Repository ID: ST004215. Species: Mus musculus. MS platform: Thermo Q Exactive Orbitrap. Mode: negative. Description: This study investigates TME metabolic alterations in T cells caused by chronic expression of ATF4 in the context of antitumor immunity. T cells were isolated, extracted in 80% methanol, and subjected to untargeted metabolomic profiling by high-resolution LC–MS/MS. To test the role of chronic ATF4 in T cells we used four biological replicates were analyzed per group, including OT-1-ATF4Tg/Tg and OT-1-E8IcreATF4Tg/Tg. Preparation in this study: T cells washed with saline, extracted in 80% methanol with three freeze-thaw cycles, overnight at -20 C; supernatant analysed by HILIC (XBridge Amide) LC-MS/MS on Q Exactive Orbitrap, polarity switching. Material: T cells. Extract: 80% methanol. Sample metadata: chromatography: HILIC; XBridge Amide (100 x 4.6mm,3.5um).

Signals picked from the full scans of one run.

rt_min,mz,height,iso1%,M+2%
9.20,130.051,5.1e5,-,-
9.20,89.034,2.0e5,-,-
9.20,130.095,1.8e5,-,-
9.20,130.104,1.4e5,-,-
9.20,128.031,1.2e5,-,-
9.20,254.968,7.5e4,-,-
9.20,90.031,5.3e4,-,-
9.20,77.016,5.0e4,-,-
9.20,116.203,4.2e4,-,-
9.20,129.016,4.1e4,-,-
9.20,136.048,3.8e4,-,-
9.20,119.050,3.1e4,-,-
9.20,115.940,3.1e4,-,-
9.20,156.938,2.9e4,-,-
9.20,278.929,2.8e4,-,-
9.22,283.203,5.0e4,-,-
9.22,140.972,4.0e4,-,-
9.25,89.003,3.5e5,-,-
9.25,99.009,9.0e4,-,-
9.25,78.035,5.7e4,-,-
9.25,156.103,3.9e4,-,-
9.25,158.912,3.8e4,-,-
9.25,110.036,3.4e4,-,-
9.25,116.086,3.1e4,-,-
9.25,78.986,2.8e4,-,-
9.28,218.067,1.6e5,-,-
9.28,166.064,7.3e4,-,-
9.28,129.033,7.2e4,-,-
9.28,121.025,5.3e4,-,-
9.28,125.044,5.1e4,-,-
9.28,208.073,3.6e4,-,-
9.28,141.062,3.0e4,-,-
9.28,207.051,2.9e4,-,-
9.31,89.047,3.5e5,-,-
9.31,228.064,1.1e5,-,-
9.31,222.135,9.4e4,-,-
9.31,131.076,8.0e4,-,-
9.31,214.049,5.6e4,-,-
9.31,165.067,5.5e4,-,-
9.31,231.135,3.6e4,-,-
9.31,128.187,3.5e4,-,-
9.31,143.108,3.4e4,-,-
9.31,295.140,2.9e4,-,-
9.34,130.051,4.9e5,-,-
9.34,71.014,4.1e5,-,-
9.34,109.041,1.4e5,-,-
9.34,128.030,1.3e5,-,-
9.34,238.994,1.3e5,-,-
9.34,89.018,1.1e5,-,-
9.34,129.051,1.0e5,-,-
9.34,116.077,8.3e4,-,-
9.34,205.035,6.6e4,-,-
9.34,269.187,5.3e4,-,-
9.34,212.980,5.3e4,-,-
9.34,155.082,5.2e4,-,-
9.34,181.009,3.3e4,-,-
9.36,223.020,1.4e5,-,-
9.36,117.008,4.2e4,-,-
9.36,176.046,4.1e4,-,-
9.36,192.088,2.9e4,-,-
9.39,156.998,9.4e4,-,-
9.39,154.087,8.4e4,-,-
9.39,227.082,3.0e4,-,-
9.42,89.047,2.9e5,-,-
9.42,89.015,1.9e5,-,-
9.42,123.009,4.5e4,-,-
9.42,170.057,3.7e4,-,-
9.42,258.977,3.2e4,-,-
9.45,131.093,1.5e5,-,-
9.45,130.070,1.3e5,-,-
9.45,308.099,3.6e4,-,-
9.45,144.041,3.5e4,-,-
9.45,94.030,3.2e4,-,-
9.47,131.084,2.9e5,-,-
9.47,92.975,1.0e5,-,-
9.47,198.075,5.7e4,-,-
9.47,128.052,3.1e4,-,-
9.50,130.128,2.2e5,-,-
9.50,89.034,1.7e5,-,-
9.50,111.009,1.2e5,-,-
9.50,85.030,1.2e5,-,-
9.50,128.040,1.2e5,-,-
9.50,281.248,1.1e5,-,-
9.50,188.056,8.9e4,-,-
9.50,115.051,7.1e4,-,-
9.50,348.087,4.8e4,-,-
9.50,171.139,4.7e4,-,-
9.50,92.012,4.5e4,-,-
9.50,185.118,4.5e4,-,-
9.50,233.155,3.3e4,-,-
9.50,219.087,3.0e4,-,-
9.50,180.042,2.9e4,-,-
9.53,143.046,4.8e4,-,-
9.53,319.130,4.3e4,-,-
9.53,103.023,4.2e4,-,-
9.53,163.015,3.3e4,-,-
9.56,131.076,8.2e4,-,-
9.56,116.079,6.0e4,-,-
9.56,172.958,4.4e4,-,-
9.56,120.035,4.0e4,-,-
9.56,117.078,3.3e4,-,-
9.56,178.973,3.2e4,-,-
9.56,181.098,3.0e4,-,-
9.59,130.126,2.3e5,-,-
9.59,89.034,1.9e5,-,-
9.59,145.041,4.2e4,-,-
9.59,215.140,2.9e4,-,-
9.61,116.068,1.7e5,-,-
9.61,63.962,6.0e4,-,-
9.61,234.108,3.6e4,-,-
9.61,123.034,2.9e4,-,-
9.61,265.075,2.9e4,-,-
9.64,117.056,5.1e5,-,-
9.64,181.945,4.9e4,-,-
9.64,155.071,3.5e4,-,-
9.64,116.080,3.3e4,-,-
9.64,136.007,3.2e4,-,-
9.67,116.076,1.9e5,-,-
9.67,112.040,1.3e5,-,-
9.67,190.015,1.1e5,-,-
9.67,165.971,7.2e4,-,-
9.67,135.030,6.3e4,-,-
9.67,183.139,4.9e4,-,-
9.67,109.016,4.7e4,-,-
9.67,100.040,4.4e4,-,-
9.67,166.984,3.9e4,-,-
9.67,181.050,2.8e4,-,-
9.70,205.989,8.4e4,-,-
9.70,198.150,7.4e4,-,-
9.70,133.095,3.4e4,-,-
9.70,189.067,2.8e4,-,-
9.72,116.067,1.7e5,-,-
9.72,174.041,1.2e5,-,-
9.72,129.051,1.2e5,-,-
9.72,100.004,1.1e5,-,-
9.72,132.067,4.1e4,-,-
9.72,188.093,3.4e4,-,-
9.75,212.054,1.2e5,-,-
9.75,130.098,1.1e5,-,-
9.75,110.008,8.0e4,-,-
9.75,119.041,4.1e4,-,-
9.75,87.045,4.0e4,-,-
9.75,131.063,3.7e4,-,-
9.75,158.061,3.7e4,-,-
9.75,108.045,3.4e4,-,-
9.75,116.063,3.1e4,-,-
9.75,105.001,3.0e4,-,-
9.78,166.028,1.3e5,-,-
9.78,170.043,9.9e4,-,-
9.78,126.905,9.3e4,-,-
9.78,131.066,8.0e4,-,-
9.78,261.073,6.8e4,-,-
9.78,173.004,5.5e4,-,-
9.78,64.970,4.5e4,-,-
9.78,784.155,4.0e4,-,-
9.78,161.057,3.2e4,-,-
9.78,180.078,3.2e4,-,-
9.78,89.039,3.1e4,-,-
9.81,89.047,3.2e5,-,-
9.81,89.036,1.4e5,-,-
9.81,186.017,1.2e5,-,-
9.81,228.028,9.8e4,-,-
9.81,116.106,8.7e4,-,-
9.81,208.934,5.0e4,-,-
9.81,201.088,4.4e4,-,-
9.81,169.992,3.0e4,-,-
9.81,103.023,2.8e4,-,-
9.84,132.091,3.0e5,-,-
9.84,130.128,2.4e5,-,-
9.84,275.054,6.3e4,-,-
9.84,188.009,5.6e4,-,-
9.84,168.025,4.4e4,-,-
9.84,167.047,4.2e4,-,-
9.84,214.145,3.3e4,-,-
9.86,148.033,4.6e5,17,-
9.86,312.823,1.6e5,-,-
9.86,260.112,5.6e4,-,-
9.86,220.119,5.4e4,-,-
9.86,125.044,4.0e4,-,-
9.86,297.244,3.3e4,-,-
9.86,295.140,3.1e4,-,-
9.89,130.062,1.8e5,-,-
9.89,89.015,1.6e5,-,-
9.89,207.051,4.0e4,-,-
9.89,62.021,4.0e4,-,-
9.89,192.088,3.9e4,-,-
9.89,187.051,3.4e4,-,-
9.89,123.009,3.3e4,-,-
9.89,166.009,2.9e4,-,-
9.92,175.072,4.7e4,-,-
9.92,201.113,2.8e4,-,-
9.95,111.009,9.7e4,-,-
9.95,101.061,6.4e4,-,-
9.95,160.911,3.4e4,-,-
9.97,116.068,1.8e5,-,-
9.97,89.046,1.7e5,-,-
9.97,241.217,1.2e5,-,-
9.97,90.031,6.3e4,-,-
9.97,169.098,5.3e4,-,-
9.97,131.031,4.3e4,-,-
